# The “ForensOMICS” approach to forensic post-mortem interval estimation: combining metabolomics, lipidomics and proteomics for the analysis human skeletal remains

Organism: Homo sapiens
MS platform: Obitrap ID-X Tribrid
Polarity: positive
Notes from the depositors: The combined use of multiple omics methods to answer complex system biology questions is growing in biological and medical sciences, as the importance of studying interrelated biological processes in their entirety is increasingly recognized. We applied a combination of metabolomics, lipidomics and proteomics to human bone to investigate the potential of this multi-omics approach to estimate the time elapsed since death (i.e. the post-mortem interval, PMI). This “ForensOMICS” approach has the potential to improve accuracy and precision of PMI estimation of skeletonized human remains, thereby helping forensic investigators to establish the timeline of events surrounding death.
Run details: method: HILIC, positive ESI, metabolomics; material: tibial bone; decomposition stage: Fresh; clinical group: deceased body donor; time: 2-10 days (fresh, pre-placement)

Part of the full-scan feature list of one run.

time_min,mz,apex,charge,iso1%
9.88,667.4770,1.4e5,-,-
9.88,187.0505,1.2e5,-,-
9.88,792.0592,1.2e5,-,-
9.88,173.4604,1.0e5,-,-
9.88,371.2035,1.0e5,-,-
9.89,130.1586,3.8e5,-,-
9.89,571.4273,1.8e5,-,-
9.89,336.1632,1.2e5,-,-
9.89,535.2584,1.2e5,1,29
9.89,441.2447,6.6e4,-,-
9.90,299.1704,1.8e5,1,18
9.90,239.1107,1.6e5,-,-
9.90,174.4589,1.1e5,3,44
9.90,407.2009,8.4e4,-,-
9.90,860.6640,6.6e4,1,30
9.90,423.2743,6.5e4,-,-
9.91,126.0545,3.2e5,-,-
9.91,281.1211,2.7e5,1,12
9.91,288.9211,2.1e5,-,-
9.91,259.1392,1.6e5,-,-
9.91,356.9086,6.9e4,-,-
9.92,469.2393,8.8e4,-,-
9.92,665.4174,8.5e4,-,-
9.92,302.1813,8.3e4,-,-
9.92,599.3782,6.6e4,2,57
9.96,118.0858,2.8e5,-,-
9.97,366.1744,1.3e5,-,-
9.97,321.1523,1.3e5,-,-
9.97,198.0843,9.3e4,-,-
9.97,590.2891,8.4e4,-,-
9.97,398.2027,7.8e4,1,29
9.97,548.2787,7.1e4,-,-
9.97,426.2454,6.8e4,-,-
9.98,393.1854,2.8e5,1,16
9.98,287.2181,2.4e5,1,14
9.98,437.2111,1.8e5,1,14
9.98,307.1367,1.7e5,1,14
9.98,322.1476,1.6e5,1,14
9.98,532.2482,1.5e5,1,26
9.98,464.2220,1.4e5,-,-
9.98,254.1104,1.3e5,-,-
9.98,631.3158,8.3e4,-,-
9.99,253.1264,3.6e5,1,10
9.99,378.1745,2.0e5,1,20
9.99,475.2266,1.9e5,1,27
9.99,231.1445,1.5e5,-,-
9.99,453.2449,1.2e5,1,26
9.99,429.2924,1.2e5,1,21
9.99,356.1921,9.1e4,-,-
9.99,324.9458,6.4e4,-,-
9.99,389.9707,6.4e4,-,-
10.00,324.1633,2.1e5,1,14
10.00,367.9887,6.7e4,-,-
10.01,404.1899,1.5e5,1,12
10.01,463.2269,1.1e5,-,-
10.01,591.2851,9.7e4,1,34
10.01,129.0654,9.5e4,-,-
10.01,315.1766,9.4e4,-,-
10.01,310.1477,9.0e4,-,-
10.01,340.1585,7.8e4,-,-
10.01,564.2737,7.6e4,-,-
10.01,461.2114,7.4e4,-,-
10.01,546.2633,6.4e4,-,-
10.02,352.1585,1.1e5,-,-
10.02,506.2327,1.1e5,-,-
10.02,547.2593,8.7e4,-,-
10.03,372.1874,1.1e5,-,-
10.03,211.1159,1.1e5,-,-
10.03,644.3114,1.0e5,1,33
10.04,435.1955,3.4e5,1,18
10.04,382.2082,2.6e5,1,15
10.04,392.1901,2.4e5,-,-
10.04,531.2524,2.0e5,-,-
10.04,593.4406,2.0e5,-,-
10.04,637.9683,1.8e5,-,-
10.04,269.1212,1.6e5,-,-
10.04,520.2478,1.0e5,-,-
10.04,509.2707,9.9e4,-,-
10.04,239.1107,9.7e4,-,-
10.04,370.2082,9.3e4,-,-
10.04,301.2338,9.1e4,-,-
10.04,617.3002,9.1e4,1,29
10.04,343.2082,8.8e4,-,-
10.04,560.2785,7.5e4,-,-
10.04,449.2112,6.4e4,-,-
10.05,747.5321,1.5e5,-,-
10.05,413.2138,1.4e5,1,17
10.05,689.3327,1.3e5,1,29
10.05,733.5163,8.8e4,-,-
10.05,478.2377,8.6e4,1,32
10.07,251.1107,1.6e5,-,-
10.07,295.1368,1.4e5,-,-
10.07,301.1498,1.1e5,-,-
10.08,126.0545,3.3e5,-,-
10.13,260.1710,8.7e4,-,-
10.13,255.2172,8.5e4,-,-
10.13,384.2716,8.5e4,-,-
10.13,464.2220,8.5e4,1,22
10.14,296.1321,1.2e5,-,-
10.15,230.1968,1.5e5,1,12
10.15,244.1284,1.2e5,-,-
10.16,535.3988,1.0e5,-,-
10.17,392.1903,8.5e4,-,-
10.18,352.1585,8.5e4,-,-
10.18,225.0951,6.3e4,-,-
10.19,125.9858,1.8e5,-,-
10.19,173.4604,1.1e5,-,-
10.19,696.4358,7.6e4,-,-
10.22,615.4534,2.3e5,2,76
10.22,703.5058,2.0e5,-,-
10.22,170.1645,1.9e5,-,-
10.22,725.5189,1.8e5,-,-
10.22,564.3574,1.5e5,-,-
10.22,549.4146,1.4e5,-,-
10.22,711.5032,1.2e5,-,-
10.22,689.4902,1.0e5,1,46
10.22,505.3886,9.9e4,-,-
10.22,660.4833,8.5e4,-,-
10.22,510.2658,7.0e4,-,-
10.23,126.0545,3.9e5,-,-
10.23,637.4667,2.5e5,-,-
10.23,681.4923,2.4e5,-,-
10.23,432.2794,2.3e5,-,-
10.23,173.0915,2.1e5,1,6
10.23,341.1247,1.9e5,-,-
10.23,125.9857,1.9e5,-,-
10.23,769.5445,1.5e5,-,-
10.23,601.4379,1.3e5,-,-
10.23,608.3836,1.2e5,1,37
10.23,791.5582,1.1e5,-,-
10.23,557.4117,9.5e4,-,-
10.23,579.9265,9.1e4,-,-
10.23,734.0183,7.9e4,-,-
10.23,281.9037,7.5e4,-,-
10.23,309.1523,7.1e4,-,-
10.26,244.0841,7.2e4,-,-
10.30,228.1811,3.9e5,1,12
10.30,704.0074,1.7e5,2,45
10.30,681.9943,1.6e5,2,47
10.30,372.2589,8.3e4,-,-
10.30,623.9527,7.9e4,-,-
10.30,343.2081,7.0e4,-,-
10.30,527.9031,6.6e4,-,-
10.30,814.0726,6.3e4,-,-
10.30,378.1745,6.3e4,-,-
10.31,118.0858,4.1e5,-,-
10.31,241.2015,2.4e5,1,14
10.31,125.9858,2.2e5,-,-
10.31,476.3055,2.1e5,-,-
10.31,549.9161,9.7e4,-,-
10.31,441.2449,8.8e4,-,-
10.31,652.4098,8.2e4,-,-
10.31,557.9134,6.7e4,-,-
10.31,416.2849,6.6e4,-,-
10.31,505.8900,6.4e4,-,-
10.31,192.1377,6.3e4,-,-
10.32,300.1657,1.1e5,-,-
10.32,259.1393,7.2e4,-,-
10.33,281.1211,1.8e5,1,14
10.33,164.0289,1.0e5,-,-
10.34,322.1476,3.9e5,1,11
10.36,494.8108,3.1e5,-,-
10.36,471.7948,2.1e5,-,-
10.36,303.8828,1.2e5,-,-
10.36,470.8109,1.1e5,-,-
10.36,492.8153,7.0e4,-,-
10.37,521.7711,8.2e4,-,-
10.39,546.2633,8.5e4,-,-
10.42,285.1549,2.6e5,1,14
10.42,307.1368,1.2e5,1,14
10.45,287.2182,7.6e4,-,-
10.52,356.1922,2.0e5,1,15
10.52,246.1553,1.1e5,-,-
10.53,125.9858,2.5e5,-,-
10.53,712.0049,8.6e4,-,-
10.53,378.1744,6.8e4,-,-
10.54,259.1393,1.4e5,1,11
10.54,281.1212,1.1e5,-,-
10.60,317.1923,6.9e4,-,-
10.62,510.2660,1.0e5,1,24
10.64,283.1869,1.6e5,1,14
10.64,112.0864,6.7e4,-,-
10.67,258.1093,4.0e5,1,11
10.67,125.9858,2.5e5,-,-
10.67,281.1212,1.1e5,-,-
10.67,398.2028,7.4e4,-,-
10.67,770.5485,6.6e4,-,-
10.68,118.0858,3.1e5,-,-
10.70,125.9858,2.4e5,-,-
10.71,342.1766,1.3e5,1,19
10.71,166.0527,7.0e4,-,-
10.74,439.2292,9.7e4,1,24
10.76,173.4614,9.7e4,-,-
10.77,303.8827,1.2e5,-,-
10.78,125.9858,2.5e5,-,-
10.78,667.9791,9.3e4,-,-
10.81,379.2086,6.7e4,-,-
10.83,567.2872,6.6e4,1,29
10.89,118.0858,3.6e5,-,-
10.89,202.1656,3.5e5,1,8
10.89,527.4014,1.4e5,-,-
10.89,257.1964,7.0e4,-,-
10.89,257.1713,6.6e4,-,-
10.94,328.2321,1.0e5,-,-
10.96,338.1425,7.0e4,-,-
10.96,125.9858,3.0e5,-,-
10.96,131.1287,1.7e5,-,-
10.96,259.1869,7.0e4,-,-
10.97,285.2025,1.2e5,-,-
10.98,460.3109,6.9e4,1,25
11.03,186.1343,1.1e5,-,-
11.06,218.2220,7.7e4,-,-
11.07,401.2612,6.5e4,-,-
11.09,220.1497,9.4e4,-,-
11.10,174.1595,9.8e4,-,-
11.15,593.9422,1.3e5,-,-
11.15,579.4247,1.1e5,-,-
11.15,563.0670,6.5e4,-,-
11.17,259.1869,1.3e5,-,-
11.19,471.7946,1.6e5,-,-
11.19,186.9804,7.5e4,-,-
11.19,453.7842,6.5e4,-,-
11.20,494.8106,2.4e5,1,14
11.20,184.9849,1.7e5,-,-
11.20,143.9585,7.8e4,-,-
11.21,139.9874,9.1e4,-,-
11.21,140.9952,6.8e4,-,-
11.21,470.8106,6.5e4,-,-
11.30,303.8827,1.7e5,-,-
11.37,189.1704,1.9e5,1,6
11.64,118.0858,3.8e5,-,-
11.64,284.2059,8.9e4,-,-
11.77,494.8107,3.2e5,-,-
11.77,184.9850,1.9e5,-,-
11.77,471.7947,1.8e5,-,-
11.77,470.8107,1.0e5,-,-
11.77,139.9874,9.9e4,-,-
11.77,306.8917,7.0e4,-,-
11.77,453.7842,6.8e4,-,-
11.78,303.8828,1.6e5,-,-
11.78,140.9953,6.6e4,-,-
11.78,186.9804,6.4e4,-,-
11.78,143.9585,6.3e4,-,-
11.80,202.2272,3.0e5,1,14
11.93,174.1344,3.3e5,1,5
12.00,220.9338,1.1e5,-,-
12.06,231.1557,6.9e4,-,-
12.20,494.8104,1.1e5,-,-
12.20,303.8827,9.2e4,-,-
12.46,226.8903,7.2e4,-,-
12.53,164.9200,1.3e5,-,-
12.57,371.8645,9.1e4,-,-
12.62,367.9707,6.5e4,-,-
12.63,366.9091,1.4e5,-,-
12.63,381.8736,1.3e5,-,-
12.63,252.9763,8.5e4,-,-
12.63,292.9412,7.9e4,-,-
12.63,248.0209,7.5e4,-,-
12.63,173.4604,6.4e4,-,-
12.65,486.8577,7.5e4,-,-
12.70,118.0858,3.9e5,-,-
12.75,262.8871,1.5e5,-,-
12.75,142.9381,1.5e5,-,-
12.75,297.8966,6.8e4,-,-
12.81,164.9200,1.0e5,-,-
12.81,376.8198,7.5e4,-,-
12.90,128.0188,1.6e5,-,-
12.93,151.0348,3.5e5,1,6
12.97,110.0083,3.4e5,1,3
12.97,128.0189,3.1e5,1,4
12.98,202.9966,1.0e5,1,15
13.00,494.8107,9.3e4,-,-
13.00,303.8828,7.4e4,-,-
13.03,128.0188,2.3e5,-,-
13.52,226.8902,6.3e4,-,-
13.52,288.9209,8.1e4,-,-
13.60,303.8828,7.5e4,-,-
13.60,494.8105,6.3e4,-,-
13.61,184.9850,8.7e4,-,-
13.73,275.8867,7.8e4,-,-
13.73,293.8972,7.1e4,-,-
13.74,362.8853,1.9e5,-,-
13.74,604.7894,1.2e5,-,-
13.75,102.9699,7.9e4,-,-
13.76,307.9050,7.5e4,-,-
13.77,344.8747,3.4e5,-,-
13.77,474.8321,2.8e5,1,9
13.77,412.8622,2.3e5,-,-
13.77,385.9016,1.6e5,1,9
13.77,218.9740,1.3e5,-,-
13.77,542.8191,1.1e5,-,-
13.77,448.8331,9.1e4,-,-
13.77,480.8492,9.1e4,-,-
13.77,273.9538,8.1e4,-,-
13.77,144.9916,6.6e4,1,15
13.80,129.9787,9.0e4,-,-
13.92,118.0858,1.9e5,-,-
14.39,118.0858,2.4e5,-,-
14.52,494.8105,1.5e5,1,18
14.52,471.7945,9.9e4,-,-
14.60,184.9850,1.8e5,-,-
14.60,303.8828,1.7e5,-,-
14.60,139.9874,1.2e5,-,-
14.60,471.7945,8.6e4,-,-
14.60,143.9585,7.9e4,-,-
14.60,140.9952,7.0e4,-,-
14.60,186.9804,6.4e4,-,-
14.63,275.8868,8.0e4,-,-
